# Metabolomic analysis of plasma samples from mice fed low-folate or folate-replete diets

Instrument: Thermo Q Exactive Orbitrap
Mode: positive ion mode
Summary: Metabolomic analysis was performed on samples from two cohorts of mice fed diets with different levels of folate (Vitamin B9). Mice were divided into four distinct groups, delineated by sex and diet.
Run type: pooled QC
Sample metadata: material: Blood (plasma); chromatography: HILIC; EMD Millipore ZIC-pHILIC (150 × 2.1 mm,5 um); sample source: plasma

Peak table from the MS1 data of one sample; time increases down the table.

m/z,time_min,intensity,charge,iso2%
218.936,15.96,6.2e4,-,-
211.169,15.98,6.5e4,-,-
126.091,16.02,6.3e4,-,-
100.039,16.02,6.0e4,-,-
126.066,16.04,8.4e4,-,-
193.159,16.04,6.4e4,-,-
213.123,16.04,5.7e4,-,-
212.015,16.06,1.3e5,-,-
141.051,16.06,7.4e4,-,-
116.115,16.06,6.1e4,-,-
162.076,16.08,7.3e4,-,-
164.930,16.10,5.5e4,-,-
215.094,16.12,1.7e5,-,-
135.097,16.12,1.1e5,-,-
166.123,16.12,6.7e4,-,-
353.207,16.12,6.4e4,-,-
194.118,16.15,2.9e5,-,-
166.098,16.15,2.1e5,-,-
212.084,16.17,3.1e5,-,-
231.124,16.17,7.7e4,-,-
175.090,16.19,8.0e4,-,-
212.106,16.21,3.8e5,-,-
261.121,16.21,1.8e5,-,-
135.107,16.21,1.4e5,-,-
96.064,16.21,6.0e4,-,-
156.077,16.23,3.0e5,-,-
212.013,16.23,1.4e5,-,-
352.909,16.23,1.1e5,-,-
212.127,16.23,9.7e4,-,-
178.123,16.23,7.4e4,-,-
195.123,16.25,8.3e4,-,-
133.097,16.25,7.0e4,-,-
212.078,16.27,8.3e4,-,-
126.074,16.27,7.5e4,-,-
447.346,16.27,7.4e4,-,-
211.169,16.27,6.0e4,-,-
744.489,16.29,1.1e5,-,-
167.107,16.29,7.1e4,-,-
84.081,16.29,6.0e4,-,-
236.081,16.29,5.9e4,-,-
213.146,16.31,6.8e4,-,-
137.096,16.31,6.8e4,-,-
190.107,16.33,6.2e4,-,-
128.082,16.35,5.7e4,-,-
189.113,16.37,1.3e5,-,-
135.106,16.37,1.1e5,-,-
99.055,16.37,8.5e4,-,-
353.207,16.37,6.1e4,-,-
166.123,16.37,5.6e4,-,-
213.094,16.39,2.3e5,-,-
161.096,16.39,9.2e4,-,-
110.071,16.39,6.8e4,-,-
130.050,16.39,6.5e4,-,-
563.996,16.39,6.0e4,-,-
167.034,16.41,5.4e4,-,-
212.112,16.47,8.7e4,-,-
434.334,16.49,1.2e5,-,-
335.158,16.49,6.2e4,-,-
158.154,16.51,2.2e5,-,-
212.081,16.51,1.4e5,-,-
311.945,16.53,1.3e5,-,-
160.097,16.53,5.9e4,-,-
163.075,16.55,9.5e4,-,-
193.095,16.61,3.1e5,-,-
170.118,16.61,8.6e4,-,-
167.034,16.61,6.5e4,-,-
296.926,16.61,6.1e4,-,-
168.946,16.61,5.7e4,-,-
297.960,16.61,5.5e4,-,-
351.937,16.63,1.4e5,-,-
158.081,16.63,5.8e4,-,-
173.137,16.65,9.8e4,-,-
126.074,16.67,5.9e4,-,-
178.123,16.69,9.7e4,-,-
96.957,16.69,9.7e4,-,-
218.936,16.69,8.6e4,-,-
249.185,16.69,8.3e4,-,-
171.100,16.69,6.4e4,-,-
400.887,16.71,1.2e5,-,-
378.901,16.71,8.1e4,-,-
97.040,16.71,8.1e4,-,-
384.221,16.73,7.6e4,-,-
212.127,16.75,8.3e4,-,-
213.123,16.75,7.7e4,-,-
154.086,16.75,7.4e4,-,-
198.113,16.75,7.2e4,-,-
190.108,16.75,6.3e4,-,-
375.937,16.77,1.1e5,-,-
297.960,16.77,7.7e4,-,-
413.266,16.77,6.9e4,-,-
128.082,16.77,6.7e4,-,-
194.085,16.79,4.0e5,-,-
109.101,16.79,2.3e5,-,-
172.116,16.79,1.6e5,-,-
141.051,16.79,7.1e4,-,-
143.082,16.79,5.9e4,-,-
135.097,16.81,1.2e5,-,-
235.913,16.81,1.1e5,-,-
233.915,16.85,1.2e5,-,-
96.064,16.85,6.3e4,-,-
133.097,16.85,6.2e4,-,-
335.158,16.85,5.5e4,-,-
123.055,16.87,1.2e5,-,-
130.159,16.87,1.1e5,-,-
162.076,16.87,7.8e4,-,-
121.028,16.87,7.0e4,-,-
172.097,16.87,6.9e4,-,-
153.091,16.87,6.3e4,-,-
300.885,16.87,6.3e4,-,-
234.065,16.87,5.8e4,-,-
135.106,16.89,1.2e5,-,-
136.062,16.89,8.1e4,-,-
129.066,16.89,7.9e4,-,-
91.075,16.89,7.5e4,-,-
119.040,16.89,7.2e4,-,-
209.069,16.91,1.2e5,-,-
231.124,16.91,6.5e4,-,-
420.332,16.91,6.4e4,-,-
102.091,16.91,5.7e4,-,-
135.096,16.93,1.4e5,-,-
87.044,16.93,1.3e5,-,-
107.070,16.93,1.1e5,-,-
133.086,16.93,9.8e4,-,-
136.950,16.93,9.4e4,-,-
116.115,16.93,6.4e4,-,-
143.040,16.95,2.0e5,-,-
189.149,16.95,1.1e5,-,-
126.055,16.95,7.5e4,-,-
151.112,16.95,7.2e4,-,-
447.346,16.95,7.1e4,-,-
135.143,16.95,6.8e4,-,-
158.081,16.95,6.4e4,-,-
100.039,16.95,6.1e4,-,-
149.060,16.97,1.1e5,-,-
233.968,16.97,8.8e4,-,-
257.968,16.97,6.4e4,-,-
151.097,16.99,8.4e4,-,-
119.086,16.99,6.1e4,-,-
352.921,17.03,1.2e5,-,-
137.096,17.03,8.0e4,-,-
214.099,17.05,3.9e5,-,-
251.000,17.05,8.7e4,-,-
129.066,17.05,6.2e4,-,-
212.085,17.07,3.6e5,-,-
154.044,17.07,1.3e5,-,-
173.117,17.07,1.2e5,-,-
344.892,17.07,6.6e4,-,-
168.069,17.09,2.6e5,-,-
241.155,17.09,1.6e5,-,-
190.050,17.09,6.8e4,-,-
158.118,17.09,6.5e4,-,-
111.055,17.11,1.5e5,-,-
198.001,17.11,1.2e5,-,-
128.071,17.11,9.2e4,-,-
220.182,17.11,8.3e4,-,-
744.725,17.11,7.0e4,-,-
197.017,17.11,6.9e4,-,-
193.159,17.11,6.4e4,-,-
142.086,17.13,9.9e4,-,-
151.112,17.13,8.7e4,-,-
212.164,17.13,6.2e4,-,-
190.108,17.13,6.0e4,-,-
154.123,17.13,5.8e4,-,-
244.933,17.15,1.0e5,-,-
212.128,17.15,9.3e4,-,-
135.060,17.15,7.1e4,-,-
143.082,17.15,6.6e4,-,-
452.881,17.17,1.2e5,-,-
195.123,17.17,8.5e4,-,-
125.090,17.19,5.4e4,-,-
154.086,17.21,7.7e4,-,-
141.051,17.21,7.4e4,-,-
404.858,17.23,7.8e4,-,-
278.903,17.25,1.1e5,-,-
126.103,17.27,2.1e5,-,-
234.065,17.27,5.6e4,-,-
212.103,17.29,3.2e5,-,-
277.199,17.31,9.3e4,-,-
120.024,17.31,8.3e4,-,-
168.138,17.33,2.3e5,-,-
139.050,17.33,1.4e5,-,-
100.039,17.33,6.7e4,-,-
441.297,17.33,5.4e4,-,-
212.177,17.35,1.4e5,-,-
162.929,17.35,1.4e5,-,-
212.081,17.35,1.3e5,-,-
119.090,17.35,8.8e4,-,-
126.066,17.35,7.7e4,-,-
212.127,17.35,6.8e4,-,-
218.896,17.35,5.6e4,-,-
240.142,17.37,8.4e4,-,-
353.207,17.37,7.6e4,-,-
445.165,17.39,3.2e5,-,-
421.173,17.39,9.2e4,-,-
129.066,17.39,7.1e4,-,-
140.959,17.39,5.7e4,-,-
251.054,17.41,2.2e5,-,-
135.096,17.41,1.1e5,-,-
374.903,17.43,2.3e5,-,-
212.109,17.43,1.4e5,-,-
